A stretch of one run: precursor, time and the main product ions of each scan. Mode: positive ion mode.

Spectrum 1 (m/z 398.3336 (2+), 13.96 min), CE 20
VERY STRONG [>70%] at m/z 45.033.
STRONG [30-70%] at m/z 57.070, 61.039, 124.996, 184.067, 318.098.
MEDIUM [10-30%] at m/z 86.096, 95.047, 264.267, 296.291.

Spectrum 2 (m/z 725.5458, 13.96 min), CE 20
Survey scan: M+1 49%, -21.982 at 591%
VERY STRONG [>70%] at m/z 725.545.
STRONG [30-70%] at m/z 184.070, 543.490, 668.481.
MEDIUM [10-30%] at m/z 124.081, 148.921, 151.038, 264.265, 431.203, 542.480.

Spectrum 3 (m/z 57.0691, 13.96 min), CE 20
VERY STRONG [>70%] at m/z 43.659, 49.553.

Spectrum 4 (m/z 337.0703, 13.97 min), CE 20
VERY STRONG [>70%] at m/z 43.053, 56.056.
STRONG [30-70%] at m/z 57.071, 69.070, 127.152, 191.009, 318.231.
MEDIUM [10-30%] at m/z 41.638, 67.052, 321.312.

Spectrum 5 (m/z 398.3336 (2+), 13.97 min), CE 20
VERY STRONG [>70%] at m/z 45.033.
STRONG [30-70%] at m/z 57.070, 71.084, 124.996, 184.070, 262.247, 271.149.
MEDIUM [10-30%] at m/z 53.039, 264.266, 302.150.

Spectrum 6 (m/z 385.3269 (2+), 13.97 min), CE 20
VERY STRONG [>70%] at m/z 184.072.
STRONG [30-70%] at m/z 55.053, 264.264.
MEDIUM [10-30%] at m/z 43.016, 58.072, 73.026, 81.069, 86.096, 136.988, 324.322.

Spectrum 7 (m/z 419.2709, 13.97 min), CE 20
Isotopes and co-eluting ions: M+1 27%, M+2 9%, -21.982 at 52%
VERY STRONG [>70%] at m/z 419.270.
STRONG [30-70%] at m/z 57.068.
MEDIUM [10-30%] at m/z 121.027, 153.988, 361.122.
WEAK [<10%] at m/z 163.139, 169.858, 211.019, 258.217, 289.013.

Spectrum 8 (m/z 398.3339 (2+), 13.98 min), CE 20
VERY STRONG [>70%] at m/z 43.054, 57.066, 184.070.
STRONG [30-70%] at m/z 60.080, 262.248, 264.265, 318.101, 319.107.
MEDIUM [10-30%] at m/z 119.065, 273.143.

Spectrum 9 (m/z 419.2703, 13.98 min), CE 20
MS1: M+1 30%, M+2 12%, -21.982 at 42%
VERY STRONG [>70%] at m/z 419.274.
STRONG [30-70%] at m/z 209.039.
MEDIUM [10-30%] at m/z 57.033, 211.873, 269.242, 273.834, 337.164, 416.384.
WEAK [<10%] at m/z 47.939, 48.051.

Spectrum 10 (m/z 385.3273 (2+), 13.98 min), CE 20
VERY STRONG [>70%] at m/z 184.070, 264.264.
STRONG [30-70%] at m/z 43.058, 71.085, 82.064.
MEDIUM [10-30%] at m/z 264.290, 265.265.
WEAK [<10%] at m/z 40.561, 52.937, 79.673.

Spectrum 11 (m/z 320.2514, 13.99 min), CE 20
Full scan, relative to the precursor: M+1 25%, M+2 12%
VERY STRONG [>70%] at m/z 320.252.
STRONG [30-70%] at m/z 184.886.
MEDIUM [10-30%] at m/z 45.033, 167.970, 189.167, 195.115, 263.193.
WEAK [<10%] at m/z 55.943, 60.089, 87.997.

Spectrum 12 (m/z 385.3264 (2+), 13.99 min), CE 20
VERY STRONG [>70%] at m/z 41.039, 64.977, 106.037, 124.995, 166.059, 184.070, 252.071, 264.263.
STRONG [30-70%] at m/z 40.026, 57.069.

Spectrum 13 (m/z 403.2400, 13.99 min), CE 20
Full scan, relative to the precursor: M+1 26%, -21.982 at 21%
VERY STRONG [>70%] at m/z 403.239.
STRONG [30-70%] at m/z 121.102, 264.262, 283.259, 299.277, 312.293, 375.098.
MEDIUM [10-30%] at m/z 184.070, 288.119.
WEAK [<10%] at m/z 61.060.

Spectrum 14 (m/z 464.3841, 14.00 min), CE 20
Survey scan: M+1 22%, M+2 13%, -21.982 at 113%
VERY STRONG [>70%] at m/z 113.129, 136.046.
STRONG [30-70%] at m/z 98.032, 135.997, 181.014, 295.109, 325.103, 337.158, 351.846, 464.381.

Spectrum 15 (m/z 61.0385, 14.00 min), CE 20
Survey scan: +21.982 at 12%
VERY STRONG [>70%] at m/z 41.748, 47.625, 48.311, 50.798, 57.022.

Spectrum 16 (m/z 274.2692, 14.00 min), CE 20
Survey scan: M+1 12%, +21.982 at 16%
VERY STRONG [>70%] at m/z 274.269.
STRONG [30-70%] at m/z 44.055, 233.110.
MEDIUM [10-30%] at m/z 47.002, 48.032, 184.087, 193.218.

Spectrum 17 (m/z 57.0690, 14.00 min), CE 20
VERY STRONG [>70%] at m/z 43.684, 53.954.

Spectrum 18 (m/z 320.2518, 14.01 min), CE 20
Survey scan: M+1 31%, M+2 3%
VERY STRONG [>70%] at m/z 320.254.
MEDIUM [10-30%] at m/z 145.100, 181.121.
WEAK [<10%] at m/z 79.942, 81.002, 220.096, 289.034.

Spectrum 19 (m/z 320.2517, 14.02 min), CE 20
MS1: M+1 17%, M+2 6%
VERY STRONG [>70%] at m/z 320.251.
STRONG [30-70%] at m/z 73.027.
MEDIUM [10-30%] at m/z 106.064, 184.070, 184.883.
WEAK [<10%] at m/z 79.945, 177.894, 185.947, 308.988, 309.220.

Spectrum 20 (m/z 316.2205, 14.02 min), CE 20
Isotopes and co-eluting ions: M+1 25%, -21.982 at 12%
VERY STRONG [>70%] at m/z 316.222.
STRONG [30-70%] at m/z 45.031, 51.938.
MEDIUM [10-30%] at m/z 103.052, 149.057, 167.104.
WEAK [<10%] at m/z 132.955, 208.229, 232.968, 307.093.

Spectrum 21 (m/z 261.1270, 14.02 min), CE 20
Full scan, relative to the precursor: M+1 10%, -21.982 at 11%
VERY STRONG [>70%] at m/z 177.090.
STRONG [30-70%] at m/z 43.018, 261.127.
MEDIUM [10-30%] at m/z 147.933, 182.050.

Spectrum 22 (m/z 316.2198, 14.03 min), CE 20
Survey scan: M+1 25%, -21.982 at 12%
VERY STRONG [>70%] at m/z 316.219.
STRONG [30-70%] at m/z 41.042, 45.033, 253.088, 261.104.
MEDIUM [10-30%] at m/z 202.848, 225.041, 272.207.
WEAK [<10%] at m/z 108.106, 110.049.

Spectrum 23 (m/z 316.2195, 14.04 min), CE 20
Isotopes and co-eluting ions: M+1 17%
VERY STRONG [>70%] at m/z 316.218.
STRONG [30-70%] at m/z 55.054, 83.082, 181.156, 196.012.
MEDIUM [10-30%] at m/z 223.065.
WEAK [<10%] at m/z 63.079, 84.919, 137.049, 141.019.

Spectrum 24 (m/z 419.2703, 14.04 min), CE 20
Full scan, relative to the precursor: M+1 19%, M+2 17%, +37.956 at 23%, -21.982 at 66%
VERY STRONG [>70%] at m/z 419.270.
MEDIUM [10-30%] at m/z 57.069, 71.047, 80.946, 146.092, 151.146, 184.069, 267.263, 359.208, 409.231.

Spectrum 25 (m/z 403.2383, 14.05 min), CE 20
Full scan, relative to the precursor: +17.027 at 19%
VERY STRONG [>70%] at m/z 403.237.
STRONG [30-70%] at m/z 250.250, 295.143, 372.263.
MEDIUM [10-30%] at m/z 170.031, 184.072, 195.030, 347.238, 354.371, 368.236.

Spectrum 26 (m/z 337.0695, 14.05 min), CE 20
VERY STRONG [>70%] at m/z 55.053, 116.959, 221.268, 242.029, 303.298, 311.266.
STRONG [30-70%] at m/z 161.054, 173.058, 221.002.
MEDIUM [10-30%] at m/z 44.226.

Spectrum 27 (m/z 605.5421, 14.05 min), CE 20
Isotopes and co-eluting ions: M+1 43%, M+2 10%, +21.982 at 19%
VERY STRONG [>70%] at m/z 55.053, 107.082, 603.528, 605.538.
STRONG [30-70%] at m/z 265.955, 332.135, 520.855, 540.337, 565.193.
MEDIUM [10-30%] at m/z 419.824.

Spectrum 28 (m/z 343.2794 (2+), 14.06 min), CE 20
VERY STRONG [>70%] at m/z 45.032, 184.071, 264.264.
STRONG [30-70%] at m/z 70.065, 124.998.
MEDIUM [10-30%] at m/z 43.053, 58.064, 86.095, 144.939, 282.274.

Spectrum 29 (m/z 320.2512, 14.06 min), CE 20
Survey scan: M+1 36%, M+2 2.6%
VERY STRONG [>70%] at m/z 52.035, 101.906, 151.920, 159.022, 191.805, 231.206.

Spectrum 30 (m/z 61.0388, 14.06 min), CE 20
VERY STRONG [>70%] at m/z 41.503.

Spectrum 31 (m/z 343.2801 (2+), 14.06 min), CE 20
VERY STRONG [>70%] at m/z 184.072, 264.265.
MEDIUM [10-30%] at m/z 57.068, 60.079, 68.048, 72.074, 81.067, 247.024, 265.269, 345.234.

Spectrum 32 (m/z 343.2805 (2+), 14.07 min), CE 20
VERY STRONG [>70%] at m/z 184.072, 265.268.
STRONG [30-70%] at m/z 43.053, 45.031, 124.997, 264.266, 345.235.
MEDIUM [10-30%] at m/z 55.053, 219.215, 345.197.

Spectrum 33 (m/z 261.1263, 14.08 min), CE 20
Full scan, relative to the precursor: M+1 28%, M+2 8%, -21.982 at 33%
VERY STRONG [>70%] at m/z 261.125.
MEDIUM [10-30%] at m/z 91.968, 142.175.

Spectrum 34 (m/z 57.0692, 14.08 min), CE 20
VERY STRONG [>70%] at m/z 56.433.

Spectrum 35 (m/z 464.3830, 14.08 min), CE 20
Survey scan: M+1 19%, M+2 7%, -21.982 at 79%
VERY STRONG [>70%] at m/z 409.817, 464.376.
STRONG [30-70%] at m/z 57.070, 206.184, 317.094, 331.257, 433.808.
MEDIUM [10-30%] at m/z 61.019, 283.169, 426.819.

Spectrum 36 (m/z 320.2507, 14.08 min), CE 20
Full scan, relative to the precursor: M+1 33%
VERY STRONG [>70%] at m/z 320.251.
STRONG [30-70%] at m/z 55.053, 292.225.
MEDIUM [10-30%] at m/z 256.017.
WEAK [<10%] at m/z 41.918, 74.901, 98.892, 125.030, 236.184, 279.873.

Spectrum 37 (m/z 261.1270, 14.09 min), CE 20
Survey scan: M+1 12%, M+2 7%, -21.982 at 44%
VERY STRONG [>70%] at m/z 261.127.
STRONG [30-70%] at m/z 61.040, 164.926.
WEAK [<10%] at m/z 49.660, 54.381, 54.634, 73.331, 77.845, 90.131, 107.355.

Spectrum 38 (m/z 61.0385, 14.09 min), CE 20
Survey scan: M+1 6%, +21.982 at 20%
VERY STRONG [>70%] at m/z 44.485, 54.799.

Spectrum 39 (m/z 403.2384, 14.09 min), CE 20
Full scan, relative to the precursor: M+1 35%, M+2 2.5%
VERY STRONG [>70%] at m/z 52.998, 59.989, 73.028, 254.109.
STRONG [30-70%] at m/z 153.021, 212.080, 262.243, 289.141, 297.273, 320.254.

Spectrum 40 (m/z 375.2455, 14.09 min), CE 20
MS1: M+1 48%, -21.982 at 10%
VERY STRONG [>70%] at m/z 375.245.
MEDIUM [10-30%] at m/z 296.121.
WEAK [<10%] at m/z 43.053, 143.094, 236.236, 257.886, 289.050, 297.133, 297.155, 312.084.

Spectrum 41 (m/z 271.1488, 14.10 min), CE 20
VERY STRONG [>70%] at m/z 254.266.
STRONG [30-70%] at m/z 115.052, 254.242.
MEDIUM [10-30%] at m/z 62.916, 70.981, 74.030, 78.052, 81.936, 124.967, 136.919.

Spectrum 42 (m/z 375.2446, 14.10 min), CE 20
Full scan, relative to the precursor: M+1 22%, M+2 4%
VERY STRONG [>70%] at m/z 375.244.
STRONG [30-70%] at m/z 296.120.
MEDIUM [10-30%] at m/z 46.994, 135.113, 296.132.
WEAK [<10%] at m/z 96.018, 101.947, 140.024, 265.016, 289.169.

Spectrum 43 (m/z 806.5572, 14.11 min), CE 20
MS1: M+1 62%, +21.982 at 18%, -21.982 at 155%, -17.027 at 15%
VERY STRONG [>70%] at m/z 184.073.
STRONG [30-70%] at m/z 59.047, 621.473, 626.505, 806.553.
MEDIUM [10-30%] at m/z 166.059, 185.076, 625.500, 782.551, 804.527.

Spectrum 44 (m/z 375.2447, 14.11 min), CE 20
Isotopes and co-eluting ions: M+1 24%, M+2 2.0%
VERY STRONG [>70%] at m/z 375.246.
STRONG [30-70%] at m/z 296.120.
WEAK [<10%] at m/z 127.034, 161.131, 214.128, 260.158, 297.121, 311.286, 316.225, 334.118.

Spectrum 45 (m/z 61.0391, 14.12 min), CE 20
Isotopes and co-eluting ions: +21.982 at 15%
VERY STRONG [>70%] at m/z 51.637, 55.202, 55.952.

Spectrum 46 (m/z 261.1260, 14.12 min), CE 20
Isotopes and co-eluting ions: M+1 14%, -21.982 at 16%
VERY STRONG [>70%] at m/z 123.894, 154.174, 174.936, 213.136, 243.896.

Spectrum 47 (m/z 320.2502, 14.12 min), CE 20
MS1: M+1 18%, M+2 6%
VERY STRONG [>70%] at m/z 320.252.
WEAK [<10%] at m/z 66.900, 112.914, 118.089, 122.986, 132.115, 182.177, 196.219, 216.959, 302.240.

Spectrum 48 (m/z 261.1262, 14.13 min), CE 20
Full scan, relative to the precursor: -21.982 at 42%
VERY STRONG [>70%] at m/z 261.127.
WEAK [<10%] at m/z 85.898, 98.895, 140.858, 146.876, 191.834.

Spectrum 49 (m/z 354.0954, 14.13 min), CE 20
VERY STRONG [>70%] at m/z 57.069, 184.071.
STRONG [30-70%] at m/z 41.038, 45.033, 84.078, 115.052, 147.042, 264.266, 274.138, 354.096.

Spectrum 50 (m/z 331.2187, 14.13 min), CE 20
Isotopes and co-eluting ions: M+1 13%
VERY STRONG [>70%] at m/z 55.053, 219.137.
STRONG [30-70%] at m/z 131.097, 227.005, 331.217.
MEDIUM [10-30%] at m/z 98.895, 126.939.

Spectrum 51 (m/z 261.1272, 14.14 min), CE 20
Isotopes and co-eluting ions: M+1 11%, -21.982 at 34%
VERY STRONG [>70%] at m/z 261.127.
STRONG [30-70%] at m/z 57.070, 80.949, 95.082.
WEAK [<10%] at m/z 101.855, 129.173, 179.085, 201.900, 203.255, 245.019.

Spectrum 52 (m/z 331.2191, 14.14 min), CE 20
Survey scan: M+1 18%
VERY STRONG [>70%] at m/z 331.216.
STRONG [30-70%] at m/z 60.031, 62.995, 67.053, 163.905, 274.727.
MEDIUM [10-30%] at m/z 99.907, 101.906, 147.975, 153.186.

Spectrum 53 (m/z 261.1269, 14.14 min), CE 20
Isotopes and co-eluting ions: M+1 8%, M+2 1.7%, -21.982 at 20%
VERY STRONG [>70%] at m/z 57.069.
STRONG [30-70%] at m/z 142.944.
MEDIUM [10-30%] at m/z 46.904, 99.045, 162.882, 202.857, 221.147.

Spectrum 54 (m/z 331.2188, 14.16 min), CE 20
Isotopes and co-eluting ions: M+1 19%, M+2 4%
VERY STRONG [>70%] at m/z 65.036, 240.265.
STRONG [30-70%] at m/z 41.037, 96.957, 148.927.
MEDIUM [10-30%] at m/z 110.947, 152.056, 191.982, 270.177, 277.873.

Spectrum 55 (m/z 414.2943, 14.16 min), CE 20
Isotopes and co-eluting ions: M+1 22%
VERY STRONG [>70%] at m/z 45.033, 57.068, 321.244.
STRONG [30-70%] at m/z 158.102, 184.074, 190.059, 228.128, 262.248, 291.144, 292.192.

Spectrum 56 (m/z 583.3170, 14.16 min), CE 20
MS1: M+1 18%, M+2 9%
VERY STRONG [>70%] at m/z 53.042, 155.007, 184.070, 229.215, 342.304, 448.206.
STRONG [30-70%] at m/z 342.335, 421.262, 480.208, 486.224.

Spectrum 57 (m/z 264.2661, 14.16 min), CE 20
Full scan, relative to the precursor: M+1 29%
VERY STRONG [>70%] at m/z 91.054, 153.124.
STRONG [30-70%] at m/z 189.090, 226.073.
MEDIUM [10-30%] at m/z 59.950, 73.097, 221.970, 225.051, 258.227.

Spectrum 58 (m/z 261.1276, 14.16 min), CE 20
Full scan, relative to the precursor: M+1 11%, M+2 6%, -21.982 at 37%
VERY STRONG [>70%] at m/z 261.128.
STRONG [30-70%] at m/z 41.038, 57.943.
MEDIUM [10-30%] at m/z 111.051, 141.097, 190.801, 235.740, 240.923, 252.860.

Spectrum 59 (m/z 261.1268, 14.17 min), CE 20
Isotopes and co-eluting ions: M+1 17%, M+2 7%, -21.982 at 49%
VERY STRONG [>70%] at m/z 261.128.
MEDIUM [10-30%] at m/z 50.917, 159.066, 186.881, 237.190, 249.741.

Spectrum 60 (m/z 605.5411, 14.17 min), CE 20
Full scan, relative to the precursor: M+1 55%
VERY STRONG [>70%] at m/z 57.068, 605.536.
STRONG [30-70%] at m/z 265.247, 393.205.
MEDIUM [10-30%] at m/z 44.054, 398.067, 584.782.
WEAK [<10%] at m/z 92.096, 130.017, 284.265.

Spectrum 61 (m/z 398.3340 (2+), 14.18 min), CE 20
VERY STRONG [>70%] at m/z 45.033, 184.070.
STRONG [30-70%] at m/z 264.264.
MEDIUM [10-30%] at m/z 55.053, 57.070, 61.039, 209.116, 262.248, 318.106, 318.128.

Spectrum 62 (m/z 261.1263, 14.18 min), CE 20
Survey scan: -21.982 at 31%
VERY STRONG [>70%] at m/z 261.126.
STRONG [30-70%] at m/z 45.033, 85.028, 118.941, 119.083, 160.990.
MEDIUM [10-30%] at m/z 45.041, 74.960, 158.976.
WEAK [<10%] at m/z 140.879.

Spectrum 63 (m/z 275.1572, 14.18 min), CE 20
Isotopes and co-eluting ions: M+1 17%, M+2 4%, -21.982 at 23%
VERY STRONG [>70%] at m/z 256.222, 275.157.
MEDIUM [10-30%] at m/z 69.098, 87.012, 97.897, 115.882, 119.080, 160.209, 162.970, 262.162.

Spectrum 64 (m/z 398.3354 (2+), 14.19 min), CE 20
VERY STRONG [>70%] at m/z 184.071.
STRONG [30-70%] at m/z 45.033, 57.069, 71.085, 264.266.
MEDIUM [10-30%] at m/z 43.055, 61.039, 98.984, 227.121, 318.101.

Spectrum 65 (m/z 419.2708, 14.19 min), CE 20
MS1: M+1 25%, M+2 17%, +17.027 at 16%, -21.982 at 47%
VERY STRONG [>70%] at m/z 419.272.
MEDIUM [10-30%] at m/z 57.032, 83.018, 131.000, 151.003, 411.284.
WEAK [<10%] at m/z 83.008, 145.959, 232.063, 258.095.

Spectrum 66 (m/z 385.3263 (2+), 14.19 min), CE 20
VERY STRONG [>70%] at m/z 264.265.
STRONG [30-70%] at m/z 71.084, 184.072, 368.381.
MEDIUM [10-30%] at m/z 48.499, 184.950, 236.235, 238.896, 262.248, 345.201.

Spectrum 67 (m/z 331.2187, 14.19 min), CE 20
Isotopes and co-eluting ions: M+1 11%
VERY STRONG [>70%] at m/z 331.220.
WEAK [<10%] at m/z 135.128, 284.875, 285.948, 310.695.

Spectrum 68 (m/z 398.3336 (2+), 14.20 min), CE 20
VERY STRONG [>70%] at m/z 45.033, 184.070.
STRONG [30-70%] at m/z 55.053, 57.068, 69.070, 71.086, 262.246.
MEDIUM [10-30%] at m/z 67.040, 144.136, 296.286.

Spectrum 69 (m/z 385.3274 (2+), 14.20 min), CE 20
VERY STRONG [>70%] at m/z 45.032, 67.040, 184.068, 237.239, 264.263.
STRONG [30-70%] at m/z 67.054, 137.131, 228.060, 263.257.
MEDIUM [10-30%] at m/z 369.390.

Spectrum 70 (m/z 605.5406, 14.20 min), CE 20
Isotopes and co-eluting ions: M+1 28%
VERY STRONG [>70%] at m/z 71.086, 184.070, 459.708, 605.534.
STRONG [30-70%] at m/z 55.062, 57.067, 267.270, 275.255.
MEDIUM [10-30%] at m/z 265.269, 603.531.

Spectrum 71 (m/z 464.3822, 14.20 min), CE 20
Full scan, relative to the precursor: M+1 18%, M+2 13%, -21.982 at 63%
VERY STRONG [>70%] at m/z 464.387.
STRONG [30-70%] at m/z 218.035, 262.243, 277.137, 360.728, 421.036.
MEDIUM [10-30%] at m/z 148.923, 221.945, 243.008, 288.177.

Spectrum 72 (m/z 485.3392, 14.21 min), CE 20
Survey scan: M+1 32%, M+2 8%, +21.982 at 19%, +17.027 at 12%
VERY STRONG [>70%] at m/z 57.070, 121.062, 405.812, 426.316.
STRONG [30-70%] at m/z 105.068, 248.208, 279.159, 319.220, 359.203, 467.307.

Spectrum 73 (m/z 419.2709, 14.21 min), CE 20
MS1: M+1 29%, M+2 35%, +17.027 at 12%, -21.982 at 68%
VERY STRONG [>70%] at m/z 419.270.
MEDIUM [10-30%] at m/z 43.054, 108.042, 125.000, 137.069, 337.268.
WEAK [<10%] at m/z 151.145, 224.073, 324.866, 350.085.

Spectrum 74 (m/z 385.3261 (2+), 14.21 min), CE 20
VERY STRONG [>70%] at m/z 43.054, 46.036, 67.053, 184.072, 264.263, 332.252.
STRONG [30-70%] at m/z 57.069, 93.068, 185.074, 387.257.

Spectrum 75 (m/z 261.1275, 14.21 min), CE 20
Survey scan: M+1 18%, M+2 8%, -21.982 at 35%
VERY STRONG [>70%] at m/z 261.127.
WEAK [<10%] at m/z 75.064, 98.074, 102.122, 118.951, 254.182.

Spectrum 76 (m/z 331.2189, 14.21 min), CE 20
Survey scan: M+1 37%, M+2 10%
VERY STRONG [>70%] at m/z 277.876, 331.219.
MEDIUM [10-30%] at m/z 141.815, 154.848, 169.115, 188.977, 250.885, 298.815.

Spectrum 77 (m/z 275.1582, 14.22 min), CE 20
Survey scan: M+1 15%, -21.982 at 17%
VERY STRONG [>70%] at m/z 43.053.
STRONG [30-70%] at m/z 44.054, 55.052, 221.864, 256.258.
MEDIUM [10-30%] at m/z 52.060, 109.146, 227.811.

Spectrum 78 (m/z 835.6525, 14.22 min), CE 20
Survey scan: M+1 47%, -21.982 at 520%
VERY STRONG [>70%] at m/z 184.072, 652.592, 835.646.
STRONG [30-70%] at m/z 776.582.
MEDIUM [10-30%] at m/z 161.096, 168.960, 421.265, 579.529, 650.575, 833.631.

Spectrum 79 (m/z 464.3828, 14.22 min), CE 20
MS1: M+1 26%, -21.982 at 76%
VERY STRONG [>70%] at m/z 464.382.
STRONG [30-70%] at m/z 43.017, 67.050, 184.072, 202.039, 223.150, 272.229, 433.805.
MEDIUM [10-30%] at m/z 376.254, 377.186.

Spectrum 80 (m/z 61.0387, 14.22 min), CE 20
VERY STRONG [>70%] at m/z 41.138.

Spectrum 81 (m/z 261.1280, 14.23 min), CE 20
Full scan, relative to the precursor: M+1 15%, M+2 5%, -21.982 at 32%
VERY STRONG [>70%] at m/z 261.129.
STRONG [30-70%] at m/z 41.043.
MEDIUM [10-30%] at m/z 121.099, 251.042.
WEAK [<10%] at m/z 127.155, 189.116, 225.053.

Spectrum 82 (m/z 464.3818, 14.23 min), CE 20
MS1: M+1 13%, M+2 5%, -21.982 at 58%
VERY STRONG [>70%] at m/z 464.381.
MEDIUM [10-30%] at m/z 121.100, 156.071, 157.069, 184.068, 270.189.
WEAK [<10%] at m/z 104.129, 114.930, 273.255, 330.230.

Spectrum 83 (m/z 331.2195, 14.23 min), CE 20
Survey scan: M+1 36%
VERY STRONG [>70%] at m/z 60.042, 129.984, 246.093.
STRONG [30-70%] at m/z 331.218.
MEDIUM [10-30%] at m/z 70.094, 133.089, 134.102, 156.979, 176.804, 195.027.

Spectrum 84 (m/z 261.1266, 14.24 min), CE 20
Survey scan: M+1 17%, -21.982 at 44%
VERY STRONG [>70%] at m/z 261.127.
WEAK [<10%] at m/z 47.877, 50.737, 62.558, 66.990, 88.135, 98.133, 98.521, 102.315, 114.832.

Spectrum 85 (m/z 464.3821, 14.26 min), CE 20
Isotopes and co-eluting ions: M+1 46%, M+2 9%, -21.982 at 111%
VERY STRONG [>70%] at m/z 464.383.
STRONG [30-70%] at m/z 56.048, 86.092, 184.070, 185.110, 215.036, 241.988, 383.053, 417.165.
MEDIUM [10-30%] at m/z 310.127.

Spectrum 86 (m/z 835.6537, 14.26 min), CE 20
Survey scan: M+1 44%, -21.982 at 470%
VERY STRONG [>70%] at m/z 184.073, 652.588, 835.647.
STRONG [30-70%] at m/z 136.120, 509.333, 653.588, 776.586, 777.581, 778.398, 833.638.

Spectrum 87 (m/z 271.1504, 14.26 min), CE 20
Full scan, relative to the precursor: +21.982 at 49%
VERY STRONG [>70%] at m/z 45.038, 254.244.
STRONG [30-70%] at m/z 43.016, 121.062, 188.082, 226.248.
MEDIUM [10-30%] at m/z 49.919, 69.059, 78.964, 147.001.

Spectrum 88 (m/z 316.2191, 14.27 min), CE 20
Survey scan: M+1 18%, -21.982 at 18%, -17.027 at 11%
VERY STRONG [>70%] at m/z 316.221.
STRONG [30-70%] at m/z 61.928, 85.100, 142.937, 145.904, 215.863.
WEAK [<10%] at m/z 70.890, 80.881, 145.921, 156.051.

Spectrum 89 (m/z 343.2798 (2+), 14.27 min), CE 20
VERY STRONG [>70%] at m/z 184.071.
STRONG [30-70%] at m/z 264.264.
MEDIUM [10-30%] at m/z 43.067, 55.053, 56.048, 69.069, 71.072, 75.949, 125.095, 265.268.

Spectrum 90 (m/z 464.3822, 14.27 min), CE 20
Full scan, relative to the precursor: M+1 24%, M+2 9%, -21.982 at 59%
VERY STRONG [>70%] at m/z 464.382.
STRONG [30-70%] at m/z 168.974, 197.045, 297.816, 384.116, 443.169, 462.158.
MEDIUM [10-30%] at m/z 127.034, 183.051, 245.918.

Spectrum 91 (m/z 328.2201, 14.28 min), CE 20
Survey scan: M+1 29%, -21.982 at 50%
VERY STRONG [>70%] at m/z 57.067, 65.035.
STRONG [30-70%] at m/z 45.033, 121.062, 325.300.
MEDIUM [10-30%] at m/z 101.868, 115.876, 171.803, 215.064, 267.045.

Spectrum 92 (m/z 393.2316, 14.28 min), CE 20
VERY STRONG [>70%] at m/z 184.072.
STRONG [30-70%] at m/z 41.038.
MEDIUM [10-30%] at m/z 57.033, 61.042, 124.997, 245.076, 251.245, 262.248, 264.263, 283.664.

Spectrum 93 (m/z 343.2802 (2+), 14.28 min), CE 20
VERY STRONG [>70%] at m/z 184.070, 264.264.
STRONG [30-70%] at m/z 43.053, 124.998.
MEDIUM [10-30%] at m/z 41.047, 57.070, 71.083, 100.931, 236.234, 265.268.

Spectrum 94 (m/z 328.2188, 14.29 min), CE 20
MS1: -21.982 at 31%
VERY STRONG [>70%] at m/z 184.069, 328.219.
STRONG [30-70%] at m/z 44.049, 61.050, 109.100, 121.012, 163.077, 270.061.
MEDIUM [10-30%] at m/z 40.040, 46.070.

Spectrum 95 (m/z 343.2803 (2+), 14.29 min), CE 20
VERY STRONG [>70%] at m/z 184.071.
STRONG [30-70%] at m/z 45.033, 55.054, 71.070, 79.052, 86.096, 184.886, 191.103, 227.057, 264.269.

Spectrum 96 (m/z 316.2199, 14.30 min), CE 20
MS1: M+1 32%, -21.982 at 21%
VERY STRONG [>70%] at m/z 316.220.
STRONG [30-70%] at m/z 179.139.
MEDIUM [10-30%] at m/z 44.056, 59.029, 61.039, 67.064, 123.077, 256.258.
WEAK [<10%] at m/z 60.903, 260.287.

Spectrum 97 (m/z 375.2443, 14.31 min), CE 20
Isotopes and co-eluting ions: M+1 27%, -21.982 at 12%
VERY STRONG [>70%] at m/z 375.246.
STRONG [30-70%] at m/z 296.120.
WEAK [<10%] at m/z 55.015, 145.061, 146.813, 150.122, 211.035, 296.144, 297.133, 297.157.

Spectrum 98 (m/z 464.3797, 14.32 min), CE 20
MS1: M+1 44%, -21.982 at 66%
VERY STRONG [>70%] at m/z 464.385.
STRONG [30-70%] at m/z 68.055, 83.084, 148.924, 197.127, 273.061, 303.206, 365.127, 409.285, 442.146.

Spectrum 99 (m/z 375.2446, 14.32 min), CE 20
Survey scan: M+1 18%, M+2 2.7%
VERY STRONG [>70%] at m/z 375.245.
STRONG [30-70%] at m/z 296.120.
WEAK [<10%] at m/z 211.034, 262.253, 284.265, 296.182, 297.123, 352.180.

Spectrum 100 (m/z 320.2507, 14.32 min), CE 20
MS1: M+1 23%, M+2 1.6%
VERY STRONG [>70%] at m/z 320.251.
MEDIUM [10-30%] at m/z 42.923, 93.990, 104.928, 137.001, 170.091, 253.756, 282.852, 286.948, 295.239.

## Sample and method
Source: Homo sapiens
Instrument: Bruker TIMS tof MS
Study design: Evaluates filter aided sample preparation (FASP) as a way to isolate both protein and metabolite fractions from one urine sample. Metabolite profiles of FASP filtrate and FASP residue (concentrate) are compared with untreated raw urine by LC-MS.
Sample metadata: material: urine; extract: untreated raw urine; sample source: Urine; factor: Metabolite peak Area; chromatography: Reversed phase; Bruker Intensity Solo 1.8 C18-2 (2.1 × 100 mm 1.8 μm 90 Å)
Title: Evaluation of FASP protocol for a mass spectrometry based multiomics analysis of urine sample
